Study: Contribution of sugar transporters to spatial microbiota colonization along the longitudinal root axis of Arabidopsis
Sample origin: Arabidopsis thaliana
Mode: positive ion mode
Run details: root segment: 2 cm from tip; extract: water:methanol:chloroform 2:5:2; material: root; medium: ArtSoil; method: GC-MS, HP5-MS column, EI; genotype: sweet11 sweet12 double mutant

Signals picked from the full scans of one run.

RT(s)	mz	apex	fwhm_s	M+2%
636	141.0	1.9e3	2	-
637	243.1	2.1e3	2	-
638	146.1	2.2e3	1	-
638	205.0	2.6e3	3	-
638	263.0	2.0e3	1	-
638	133.0	5.6e3	2	-
638	221.0	4.4e3	2	19
638	262.0	4.3e3	2	-
638	188.0	3.1e3	2	-
639	207.0	7.6e3	2	-
639	160.0	3.8e3	2	-
639	365.1	3.1e3	1	-
639	87.0	2.5e3	2	-
639	235.0	2.5e3	1	-
643	71.1	1.2e4	1	-
643	72.1	1.2e4	2	-
643	255.1	8.8e3	2	20
646	103.0	1.7e4	2	18
646	173.1	1.3e4	2	11
646	172.1	1.2e4	2	-
646	191.0	9.7e3	2	16
646	133.0	8.8e3	2	-
646	117.0	6.5e3	2	-
646	201.1	4.9e3	2	-
646	202.1	3.5e3	2	-
646	128.0	3.2e3	2	-
646	142.0	3.1e3	2	-
647	262.1	5.1e3	2	12
647	89.0	4.2e3	2	-
647	144.0	3.3e3	2	-
647	100.0	2.6e3	2	-
647	186.0	2.4e3	2	-
647	139.0	2.1e3	2	-
647	216.0	2.1e3	2	-
647	365.2	3.4e3	2	-
647	179.0	6.9e3	2	15
647	253.0	4.1e3	2	-
647	135.0	2.1e3	3	-
647	227.0	2.0e3	2	-
648	211.0	1.2e4	1	9
648	136.0	2.2e3	2	-
648	243.0	2.1e3	2	-
649	142.0	6.2e3	2	-
649	206.1	4.3e3	2	-
649	337.1	2.4e3	2	12
650	283.1	3.8e3	2	15
650	100.0	3.1e3	2	-
650	243.0	1.9e3	2	-
652	188.1	2.2e3	2	-
652	97.0	2.1e3	3	-
652	84.0	2.8e3	3	-
652	144.1	2.3e3	2	-
652	103.0	1.7e4	2	20
652	172.1	8.6e3	2	-
652	202.0	3.5e3	2	-
652	142.0	2.7e3	2	-
652	128.0	2.4e3	3	-
653	262.1	1.7e4	2	7
653	173.1	1.3e4	2	-
653	131.0	1.2e4	6	-
653	89.0	4.5e3	2	-
653	114.0	4.0e3	2	-
653	201.0	3.0e3	2	-
653	288.1	3.4e3	2	23
653	365.2	2.9e3	2	17
653	82.0	1.9e3	2	-
653	205.0	3.3e3	3	-
653	207.0	1.1e4	2	17
653	385.0	6.5e3	2	25
653	249.0	4.3e3	2	-
653	145.0	2.3e3	2	-
654	505.2	1.6e4	2	15
654	325.0	1.1e4	2	-
654	383.0	8.7e3	2	-
654	250.9	3.8e3	2	-
654	267.0	3.2e3	2	28
654	285.0	2.8e3	2	-
654	193.0	2.8e3	4	-
654	487.1	2.6e3	2	-
654	294.9	2.0e3	2	-
654	383.9	3.9e3	2	-
654	487.0	2.7e3	1	-
654	159.0	2.1e3	2	-
654	330.9	2.0e3	2	-
654	271.1	7.9e3	1	12
655	98.0	4.0e3	2	-
655	71.1	3.8e3	3	-
655	70.0	2.6e3	3	-
655	99.0	2.5e3	3	-
655	171.0	9.2e3	2	-
655	85.1	3.3e3	4	-
655	116.0	3.0e3	2	-
656	175.0	1.8e4	2	22
656	335.1	1.7e4	2	18
656	101.0	1.3e4	2	-
656	117.0	1.2e4	2	21
656	263.1	1.0e4	2	-
656	143.0	6.6e3	2	-
656	72.1	6.3e3	2	-
656	319.1	5.6e3	2	18
